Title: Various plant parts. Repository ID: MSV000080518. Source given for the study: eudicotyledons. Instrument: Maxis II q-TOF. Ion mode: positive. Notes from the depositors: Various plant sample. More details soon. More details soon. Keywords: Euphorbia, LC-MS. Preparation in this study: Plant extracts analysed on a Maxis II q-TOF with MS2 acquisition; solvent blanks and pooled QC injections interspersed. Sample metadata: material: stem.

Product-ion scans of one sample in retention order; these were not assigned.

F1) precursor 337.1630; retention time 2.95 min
[106.029,41] [124.038,100] [125.042,11] [157.099,9] [159.080,7] [159.115,7] [173.097,19] [173.133,8] [195.118,13] [209.131,8] [221.132,9] [223.144,9] [225.130,9] [251.177,11] [269.186,17] [279.170,26] [297.183,43] [298.186,8]

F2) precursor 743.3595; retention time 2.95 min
[106.028,7] [124.039,20] [251.180,5] [279.171,14] [280.172,4] [297.185,12] [298.188,4] [420.218,4] [438.230,6] [462.223,5] [480.240,8] [554.280,15] [555.289,5] [596.286,21] [597.286,4] [656.307,100] [657.310,44] [658.315,8]

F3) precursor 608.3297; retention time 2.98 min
[83.051,26] [173.096,20] [191.108,10] [201.092,14] [213.127,11] [251.177,10] [269.189,32] [279.172,40] [297.184,100] [298.188,17] [315.195,35] [335.144,10] [357.201,10] [397.236,14] [431.241,40] [531.294,45] [532.300,14] [533.272,12]

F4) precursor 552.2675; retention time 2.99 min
[123.079,10] [124.038,9] [171.081,7] [217.085,6] [249.110,16] [267.175,17] [285.184,6] [295.167,30] [296.172,7] [313.182,18] [314.182,5] [331.186,5] [345.203,6] [355.192,18] [415.211,100] [416.210,18] [433.217,9] [475.228,6]

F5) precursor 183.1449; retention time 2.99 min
[71.964,3] [72.082,56] [73.087,10] [85.065,6] [86.869,2] [97.971,2] [99.043,2] [115.911,3] [131.973,5] [138.140,2] [141.958,5] [143.959,3] [148.970,3] [156.138,100] [157.144,5] [159.979,5] [177.976,3] [183.145,34]

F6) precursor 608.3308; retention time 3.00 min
[83.051,32] [173.096,22] [191.106,13] [201.090,21] [241.155,11] [251.179,15] [269.189,31] [279.173,37] [297.183,100] [298.187,16] [315.194,32] [335.148,12] [371.221,14] [397.234,12] [431.239,36] [432.241,11] [531.295,56] [532.296,14]

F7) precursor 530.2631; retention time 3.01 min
[105.032,4] [161.093,3] [177.128,2] [179.143,5] [267.173,5] [271.168,3] [285.185,8] [295.170,5] [303.197,5] [313.178,17] [314.175,4] [331.190,23] [332.191,3] [333.196,3] [453.227,100] [453.307,2] [454.233,28] [455.234,7]

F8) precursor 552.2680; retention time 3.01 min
[123.080,8] [171.079,8] [189.091,5] [199.076,5] [217.088,5] [249.110,15] [267.174,19] [285.185,9] [295.169,34] [313.179,26] [345.207,7] [355.190,19] [373.200,5] [415.211,100] [416.215,30] [417.217,5] [433.223,6] [475.232,6]

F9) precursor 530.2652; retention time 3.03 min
[105.033,5] [107.048,3] [177.093,3] [179.142,4] [207.137,2] [267.173,3] [271.166,4] [285.186,12] [295.169,6] [303.195,8] [304.193,2] [313.178,16] [314.182,5] [331.189,23] [332.191,5] [453.226,100] [453.298,2] [454.231,27]

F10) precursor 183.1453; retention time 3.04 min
[72.083,41] [73.088,1] [97.966,3] [99.096,2] [108.962,2] [113.960,4] [114.035,2] [126.056,2] [130.964,2] [138.126,2] [140.960,2] [141.957,6] [156.075,2] [156.138,100] [157.143,9] [159.964,7] [166.095,2] [183.148,36]

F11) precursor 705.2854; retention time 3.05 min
[124.039,100] [125.046,8] [209.133,8] [223.152,12] [251.178,34] [261.162,12] [269.184,11] [279.172,98] [280.176,16] [297.184,44] [339.194,15] [399.216,17] [402.200,14] [420.221,15] [480.239,8] [522.244,18] [575.276,8] [645.279,13]

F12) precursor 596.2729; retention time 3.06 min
[109.103,79] [123.087,42] [159.079,51] [161.095,49] [173.101,41] [199.111,64] [227.145,50] [251.180,34] [269.194,47] [279.179,37] [295.172,38] [297.184,100] [298.187,39] [311.167,53] [313.184,31] [397.239,37] [517.283,66] [535.222,66]

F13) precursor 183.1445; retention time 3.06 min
[72.081,34] [72.100,8] [73.085,3] [85.065,3] [88.931,3] [103.055,3] [109.107,3] [123.077,3] [141.959,6] [147.086,2] [149.981,3] [154.996,2] [156.138,100] [157.138,11] [159.964,10] [166.106,3] [167.104,2] [183.148,65]

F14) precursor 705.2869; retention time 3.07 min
[106.028,17] [124.039,100] [173.133,9] [223.150,11] [251.179,42] [269.188,22] [279.173,91] [280.180,21] [297.183,54] [298.184,9] [339.194,20] [399.216,18] [402.203,26] [420.214,21] [462.224,11] [480.231,11] [522.243,24] [645.274,9]

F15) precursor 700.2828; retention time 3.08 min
[106.029,19] [124.039,100] [249.163,14] [267.174,34] [277.157,45] [278.163,13] [285.179,14] [295.168,67] [296.172,12] [297.181,12] [313.178,19] [337.182,13] [468.240,18] [478.219,21] [520.225,21] [596.286,15] [640.278,14] [656.307,48]

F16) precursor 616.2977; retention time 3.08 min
[105.033,25] [106.029,22] [124.039,80] [173.096,13] [191.104,14] [201.092,13] [241.154,18] [251.178,26] [269.187,38] [279.174,30] [297.183,100] [298.185,26] [315.195,40] [357.204,16] [417.225,18] [420.221,14] [539.259,29] [540.261,14]

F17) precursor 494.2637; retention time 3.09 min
[123.081,6] [173.096,7] [201.090,11] [219.102,5] [233.121,6] [241.154,5] [251.126,9] [259.131,7] [269.191,12] [297.184,41] [298.185,7] [315.195,39] [316.196,8] [321.130,6] [357.203,18] [417.227,100] [418.234,17] [419.232,5]

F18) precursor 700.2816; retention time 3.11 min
[106.029,29] [124.039,100] [249.165,16] [267.173,24] [277.156,48] [285.182,13] [295.169,51] [313.179,13] [460.212,16] [468.236,17] [478.222,20] [520.229,20] [554.274,11] [596.285,16] [598.263,12] [640.278,20] [656.307,48] [657.299,11]

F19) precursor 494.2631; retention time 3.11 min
[123.081,5] [173.096,4] [175.111,5] [201.090,16] [251.127,16] [252.136,5] [259.136,7] [269.191,10] [293.147,4] [297.184,52] [298.188,11] [315.194,40] [316.201,7] [357.206,18] [358.209,5] [417.226,100] [418.229,27] [419.240,8]

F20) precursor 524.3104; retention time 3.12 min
[147.117,5] [175.111,9] [203.106,8] [225.163,4] [243.173,6] [253.195,9] [263.177,5] [271.206,15] [281.189,43] [282.191,9] [299.199,100] [300.204,23] [317.211,22] [341.210,5] [369.242,5] [387.251,10] [447.274,33] [448.276,10]

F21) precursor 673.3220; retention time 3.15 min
[105.034,78] [106.029,25] [124.039,75] [251.179,25] [267.174,26] [269.189,22] [279.173,63] [295.168,67] [297.183,74] [313.179,72] [420.218,30] [435.214,22] [554.275,42] [595.289,35] [596.287,100] [597.283,51] [656.306,99] [657.310,39]

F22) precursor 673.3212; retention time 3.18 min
[105.034,58] [106.030,28] [124.039,87] [251.179,23] [269.189,24] [279.174,67] [295.168,63] [297.184,65] [313.179,52] [357.206,25] [420.217,28] [480.236,25] [554.272,39] [595.291,29] [596.286,97] [597.285,42] [656.306,100] [657.309,42]

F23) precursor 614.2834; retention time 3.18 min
[105.037,10] [106.031,22] [109.101,20] [124.040,100] [131.085,9] [183.116,11] [199.114,13] [209.134,12] [241.160,11] [251.178,25] [269.191,31] [279.173,44] [297.184,82] [315.193,14] [357.208,12] [420.217,18] [438.227,11] [614.292,15]

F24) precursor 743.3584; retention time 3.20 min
[88.076,4] [124.039,24] [223.148,4] [269.191,6] [279.175,19] [297.186,18] [353.210,5] [420.215,7] [438.226,5] [480.243,7] [554.276,15] [555.279,6] [596.287,31] [597.289,7] [614.294,5] [656.307,100] [657.314,44] [658.311,9]

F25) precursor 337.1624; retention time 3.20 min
[106.029,36] [119.086,8] [124.039,100] [131.086,8] [133.100,7] [145.098,8] [157.099,7] [159.121,8] [171.113,8] [173.098,8] [173.134,10] [209.130,10] [223.147,11] [227.141,7] [239.144,8] [251.178,9] [279.172,21] [297.186,25]

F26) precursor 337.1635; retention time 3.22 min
[106.028,27] [109.101,7] [124.039,100] [125.042,9] [145.098,7] [159.115,6] [171.116,8] [173.097,8] [173.132,7] [195.116,7] [213.131,6] [223.149,7] [239.141,7] [251.180,16] [269.194,16] [279.173,21] [296.128,7] [297.184,36]

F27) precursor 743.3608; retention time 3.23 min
[88.076,4] [106.029,4] [124.040,20] [251.180,5] [279.172,17] [297.184,11] [438.223,6] [480.235,4] [494.252,4] [536.256,4] [554.274,16] [555.278,5] [596.289,22] [597.290,8] [614.299,4] [656.306,100] [657.310,43] [658.318,5]

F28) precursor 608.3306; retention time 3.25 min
[83.050,27] [173.095,20] [201.091,20] [213.126,13] [241.158,11] [251.179,13] [269.189,32] [279.173,37] [297.185,100] [298.189,21] [315.196,35] [371.222,13] [389.233,10] [397.236,15] [431.241,38] [432.246,10] [531.295,53] [532.298,17]

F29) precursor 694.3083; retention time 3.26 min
[105.034,100] [106.036,8] [109.102,13] [267.174,17] [285.182,13] [295.171,47] [296.173,12] [313.179,51] [314.183,13] [399.193,6] [417.205,27] [418.211,7] [435.216,25] [436.215,9] [477.236,8] [495.238,20] [617.275,41] [618.275,16]

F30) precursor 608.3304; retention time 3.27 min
[83.050,31] [173.096,23] [173.132,10] [191.107,12] [201.092,19] [213.127,11] [251.178,13] [269.188,29] [279.173,36] [297.184,100] [298.188,21] [315.194,41] [389.231,10] [397.234,11] [431.243,39] [432.248,13] [531.296,55] [532.297,18]

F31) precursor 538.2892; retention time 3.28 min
[161.095,5] [171.082,5] [189.091,8] [201.091,5] [217.084,5] [267.175,9] [285.184,22] [295.170,16] [313.179,72] [314.183,12] [331.187,7] [355.190,7] [373.203,4] [373.236,13] [401.232,100] [402.235,30] [419.242,5] [461.253,10]

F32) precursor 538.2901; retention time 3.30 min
[171.080,4] [189.091,7] [189.127,4] [217.085,5] [267.174,10] [271.169,5] [277.157,4] [285.185,18] [295.169,16] [313.180,60] [314.182,12] [331.188,7] [355.190,5] [373.200,4] [373.238,11] [401.232,100] [402.236,26] [461.252,8]

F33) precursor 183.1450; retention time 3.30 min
[72.082,59] [88.929,1] [89.940,4] [97.970,5] [110.062,3] [111.897,3] [113.061,2] [113.973,5] [120.960,3] [126.919,3] [127.083,4] [131.972,3] [148.118,4] [148.983,3] [156.137,100] [157.143,16] [159.973,10] [160.966,3]

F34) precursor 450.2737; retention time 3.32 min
[133.101,31] [139.112,3] [141.089,4] [159.117,16] [173.097,3] [213.124,3] [225.126,3] [241.158,4] [243.135,3] [271.207,7] [281.189,19] [282.194,4] [299.200,100] [300.202,19] [317.216,4] [373.237,52] [374.238,12] [433.261,4]

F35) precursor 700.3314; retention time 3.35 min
[88.078,25] [124.039,50] [279.176,37] [280.181,14] [297.183,33] [339.197,14] [399.216,7] [402.208,7] [420.217,10] [438.225,9] [480.240,12] [554.282,9] [596.287,24] [642.289,68] [643.295,25] [644.294,7] [656.311,100] [657.302,29]

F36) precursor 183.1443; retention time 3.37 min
[72.083,29] [75.994,2] [85.068,6] [99.951,4] [106.948,3] [113.964,4] [121.102,3] [123.053,2] [123.080,5] [137.132,4] [141.959,8] [151.072,3] [155.859,2] [156.140,100] [157.138,2] [157.155,6] [159.966,9] [183.147,37]

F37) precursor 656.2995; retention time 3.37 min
[106.030,27] [124.040,100] [251.180,25] [269.190,26] [279.174,61] [297.186,82] [298.188,17] [402.206,17] [420.218,58] [421.221,17] [438.228,42] [480.239,37] [494.255,20] [554.278,86] [555.280,22] [596.289,70] [597.291,19] [614.299,15]

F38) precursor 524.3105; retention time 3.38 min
[175.112,11] [203.106,8] [225.163,5] [243.137,5] [243.174,5] [253.195,9] [263.169,5] [271.205,15] [281.190,44] [282.194,9] [299.200,100] [300.203,18] [317.210,23] [318.212,4] [359.221,4] [387.252,11] [447.274,36] [448.280,9]

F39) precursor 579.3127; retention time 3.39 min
[189.094,13] [199.106,12] [201.089,17] [225.127,12] [267.164,14] [269.187,47] [279.172,21] [295.173,30] [297.183,100] [313.180,26] [315.196,41] [349.164,17] [357.208,28] [385.244,14] [401.231,44] [443.235,14] [445.259,33] [503.263,61]

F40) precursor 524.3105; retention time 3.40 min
[147.118,5] [175.111,10] [203.106,8] [225.162,5] [243.137,6] [243.174,6] [253.195,8] [263.168,6] [271.204,15] [281.190,41] [282.193,9] [299.200,100] [300.203,24] [317.210,22] [369.242,5] [387.252,10] [447.275,36] [448.278,9]

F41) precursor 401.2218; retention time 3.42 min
[161.098,12] [187.113,5] [189.092,12] [199.111,8] [211.114,9] [227.144,10] [267.174,12] [271.133,6] [277.159,7] [285.187,7] [295.167,61] [296.175,19] [296.298,16] [297.178,6] [313.180,100] [314.183,19] [365.213,10] [383.220,10]

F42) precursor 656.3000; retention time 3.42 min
[106.030,27] [124.040,100] [251.180,25] [269.190,25] [279.175,60] [297.186,79] [298.188,15] [402.207,16] [420.218,60] [421.221,16] [438.229,40] [480.239,35] [494.256,19] [554.278,80] [555.280,21] [596.289,66] [597.290,17] [614.298,14]

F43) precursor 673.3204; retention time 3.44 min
[105.034,47] [106.029,20] [124.039,71] [251.180,22] [269.189,22] [279.173,64] [295.169,39] [297.184,72] [313.180,39] [357.207,19] [420.216,26] [438.228,17] [480.239,23] [554.274,42] [596.288,96] [597.285,44] [656.307,100] [657.309,43]

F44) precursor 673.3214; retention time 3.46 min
[105.034,46] [106.030,23] [124.039,74] [251.179,23] [269.190,24] [279.174,59] [295.168,46] [297.184,75] [313.179,34] [357.206,20] [420.217,25] [438.227,16] [480.237,26] [554.276,40] [596.286,98] [597.285,41] [656.307,100] [657.310,39]

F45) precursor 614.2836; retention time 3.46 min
[105.034,10] [106.028,19] [109.101,13] [124.040,94] [161.094,11] [173.095,13] [251.180,20] [269.188,28] [279.174,59] [280.175,11] [297.184,100] [298.190,15] [315.196,20] [357.204,16] [420.221,16] [480.232,15] [539.261,11] [540.260,12]

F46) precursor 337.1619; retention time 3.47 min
[106.030,49] [124.040,100] [125.042,11] [131.087,12] [143.088,9] [157.104,10] [159.081,9] [171.118,11] [173.098,17] [173.131,9] [195.118,11] [201.092,10] [223.109,10] [251.179,15] [269.189,32] [279.176,32] [297.185,44] [298.186,12]

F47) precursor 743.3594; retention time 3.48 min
[88.076,3] [106.029,6] [124.040,19] [251.174,4] [269.189,3] [279.173,12] [297.183,17] [420.217,6] [438.227,5] [480.235,5] [554.273,15] [596.288,22] [597.285,9] [614.292,5] [656.308,100] [656.413,4] [657.309,35] [658.317,5]

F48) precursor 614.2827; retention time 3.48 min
[105.034,17] [106.031,15] [109.103,17] [124.039,90] [161.102,10] [173.132,13] [199.108,10] [251.179,18] [255.175,11] [269.189,32] [279.174,54] [280.178,15] [297.185,100] [298.186,12] [315.193,19] [357.208,15] [420.217,25] [480.242,9]

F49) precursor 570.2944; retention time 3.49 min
[106.029,11] [107.050,7] [124.040,100] [187.112,7] [225.163,6] [253.194,14] [271.209,10] [281.188,23] [282.190,7] [299.201,40] [317.212,7] [404.225,6] [422.230,23] [510.279,12] [528.293,27] [529.306,8] [552.296,12] [553.305,8]

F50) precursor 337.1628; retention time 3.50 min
[106.030,39] [124.039,100] [125.043,8] [131.087,10] [143.085,8] [145.100,8] [157.101,18] [171.116,10] [173.100,9] [173.132,8] [191.111,9] [223.110,9] [223.150,11] [239.143,8] [251.179,17] [269.190,11] [279.177,37] [297.182,45]

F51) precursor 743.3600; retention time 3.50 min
[88.076,10] [106.029,6] [124.039,20] [279.176,16] [297.184,8] [298.196,4] [339.188,3] [420.221,6] [554.269,10] [554.280,9] [555.274,7] [596.283,24] [597.281,6] [614.295,5] [642.305,3] [656.308,100] [657.307,37] [658.319,3]

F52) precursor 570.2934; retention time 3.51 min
[106.029,9] [107.050,9] [124.040,100] [125.042,8] [173.131,8] [225.125,8] [253.193,15] [271.207,12] [281.190,43] [299.199,39] [300.201,13] [317.208,10] [422.233,30] [423.238,9] [510.283,16] [528.293,33] [529.303,9] [552.292,19]

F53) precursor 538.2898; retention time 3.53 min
[189.091,8] [201.092,4] [217.086,4] [267.173,10] [271.169,6] [277.155,4] [285.185,21] [295.168,20] [313.180,69] [314.182,15] [331.191,6] [355.190,5] [373.203,5] [373.236,11] [401.232,100] [402.236,26] [419.244,4] [461.255,8]

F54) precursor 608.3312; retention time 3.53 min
[83.050,28] [173.096,21] [191.106,12] [201.090,20] [213.128,12] [251.178,14] [269.189,32] [279.174,39] [297.184,100] [298.189,22] [315.194,37] [335.148,12] [371.221,12] [397.236,13] [431.243,42] [432.245,12] [531.297,63] [532.298,20]

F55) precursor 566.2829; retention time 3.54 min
[123.080,12] [147.082,7] [171.080,11] [189.091,9] [199.073,9] [217.085,7] [263.127,28] [267.174,30] [285.184,15] [295.168,43] [296.173,10] [313.178,31] [355.190,10] [369.205,15] [429.228,100] [430.230,28] [447.239,11] [489.250,7]

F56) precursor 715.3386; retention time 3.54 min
[106.030,34] [124.039,100] [249.163,24] [267.175,45] [277.158,61] [278.162,13] [285.185,16] [295.169,72] [296.172,17] [313.179,18] [337.179,14] [418.203,18] [460.208,20] [468.239,32] [478.223,32] [520.234,26] [538.250,13] [640.277,12]

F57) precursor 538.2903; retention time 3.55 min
[189.091,8] [189.126,5] [201.091,5] [267.173,11] [271.169,4] [285.184,18] [295.169,22] [296.173,4] [313.179,68] [314.183,15] [331.191,6] [355.190,6] [373.205,6] [373.236,12] [401.233,100] [402.236,28] [419.244,4] [461.253,8]

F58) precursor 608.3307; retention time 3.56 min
[83.050,27] [173.096,21] [191.107,11] [201.091,19] [213.128,11] [251.178,15] [269.189,32] [279.174,36] [297.185,100] [298.188,22] [315.195,39] [335.148,12] [371.220,13] [397.237,15] [431.243,43] [432.246,13] [531.296,60] [532.299,19]

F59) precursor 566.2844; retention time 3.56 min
[123.081,10] [171.080,10] [189.090,8] [199.075,9] [263.128,25] [267.174,27] [285.184,14] [295.169,42] [296.172,9] [313.179,34] [314.183,8] [355.190,8] [359.222,7] [369.205,15] [429.228,100] [430.231,27] [447.238,13] [489.248,6]

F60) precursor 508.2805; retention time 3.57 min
[123.080,6] [173.096,10] [175.112,6] [191.106,5] [201.091,18] [241.159,6] [259.133,7] [265.143,13] [269.190,15] [279.177,5] [297.185,57] [298.187,12] [315.195,50] [316.198,9] [361.234,5] [371.220,11] [431.243,100] [432.247,28]

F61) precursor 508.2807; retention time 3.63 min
[123.081,4] [173.096,7] [175.111,5] [191.107,4] [201.091,12] [241.158,4] [259.132,5] [265.143,12] [269.190,12] [287.199,3] [297.185,40] [298.188,9] [315.196,36] [316.199,8] [371.221,11] [431.244,100] [432.247,25] [433.248,4]

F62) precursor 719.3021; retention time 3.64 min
[106.029,12] [124.039,94] [173.131,9] [223.147,12] [251.179,29] [261.163,10] [269.190,18] [279.173,100] [280.176,19] [297.184,47] [298.185,10] [339.196,9] [353.212,11] [402.208,25] [413.231,17] [420.217,23] [536.264,24] [659.298,15]

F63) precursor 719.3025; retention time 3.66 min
[106.029,15] [124.039,80] [173.133,9] [209.133,10] [223.148,10] [251.179,32] [261.163,9] [269.189,13] [279.174,100] [280.178,19] [297.184,49] [298.189,10] [353.210,10] [402.204,24] [413.232,21] [420.215,22] [536.263,23] [659.300,20]

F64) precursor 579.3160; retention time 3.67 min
[88.076,100] [123.079,15] [161.097,15] [189.091,22] [277.149,21] [279.174,15] [285.182,19] [295.167,56] [297.182,29] [313.179,56] [355.191,22] [357.206,13] [383.218,14] [401.226,25] [443.245,17] [503.268,64] [504.269,21] [513.248,25]

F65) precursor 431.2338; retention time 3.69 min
[123.081,19] [133.105,14] [159.083,18] [173.096,32] [191.109,32] [201.091,55] [241.155,16] [259.135,27] [265.143,53] [269.191,45] [279.174,12] [287.199,19] [297.185,82] [298.185,16] [299.192,13] [315.195,100] [316.195,22] [371.226,15]

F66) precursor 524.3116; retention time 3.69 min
[175.111,13] [253.194,11] [267.172,10] [271.206,16] [277.158,12] [281.190,41] [295.168,79] [296.170,21] [299.201,100] [300.201,20] [313.179,60] [314.184,17] [317.209,20] [383.220,10] [387.255,11] [401.232,36] [402.236,10] [447.274,30]

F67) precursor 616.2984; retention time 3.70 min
[105.033,23] [106.032,9] [109.101,21] [124.039,20] [161.096,14] [199.109,13] [251.182,10] [269.190,21] [279.174,46] [280.178,10] [297.184,100] [298.187,25] [315.198,19] [339.195,11] [357.204,18] [419.221,18] [539.264,26] [614.298,18]

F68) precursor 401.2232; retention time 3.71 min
[161.098,8] [171.078,4] [187.111,5] [189.090,12] [199.111,7] [211.110,7] [225.128,5] [227.144,6] [253.122,4] [267.175,9] [277.159,11] [285.183,4] [295.168,67] [296.171,14] [313.179,100] [314.181,21] [365.212,11] [383.221,9]

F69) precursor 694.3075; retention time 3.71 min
[105.034,68] [109.100,12] [124.040,10] [267.173,13] [285.186,8] [295.169,33] [297.182,7] [313.179,32] [314.183,8] [417.206,20] [435.216,22] [436.221,8] [477.228,7] [495.236,6] [617.277,25] [618.279,9] [692.306,100] [694.307,11]

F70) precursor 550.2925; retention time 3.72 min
[83.050,13] [161.097,4] [189.088,6] [201.089,4] [267.173,9] [285.182,17] [295.169,13] [297.181,5] [313.179,61] [314.182,12] [315.191,6] [355.192,5] [385.235,7] [413.232,100] [413.296,6] [414.236,24] [431.242,12] [473.256,9]

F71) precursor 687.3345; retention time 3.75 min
[105.033,32] [106.028,17] [124.039,75] [251.178,23] [267.171,20] [269.188,21] [279.174,59] [295.168,52] [297.183,67] [313.181,42] [357.203,22] [420.218,22] [480.237,28] [568.287,37] [610.300,100] [611.293,77] [670.323,97] [671.324,41]

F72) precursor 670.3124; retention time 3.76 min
[106.029,32] [124.040,95] [251.179,29] [269.190,30] [279.174,72] [297.185,84] [298.188,19] [402.206,20] [420.218,71] [421.221,21] [438.228,46] [480.238,49] [508.271,24] [568.293,98] [569.295,30] [610.304,100] [611.305,31] [628.311,21]

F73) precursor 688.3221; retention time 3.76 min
[105.033,64] [106.030,26] [124.040,85] [267.174,25] [279.175,58] [295.168,98] [297.184,75] [313.180,64] [369.205,24] [420.218,27] [480.237,24] [568.289,25] [610.302,82] [611.292,100] [612.293,31] [670.323,97] [671.325,45] [688.330,33]

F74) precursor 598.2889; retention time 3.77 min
[106.031,7] [109.101,4] [124.039,100] [125.043,7] [197.127,5] [225.160,5] [253.192,14] [271.204,8] [281.189,29] [282.193,7] [299.199,25] [300.203,5] [404.217,4] [422.233,11] [468.275,6] [496.271,10] [538.280,7] [556.302,5]
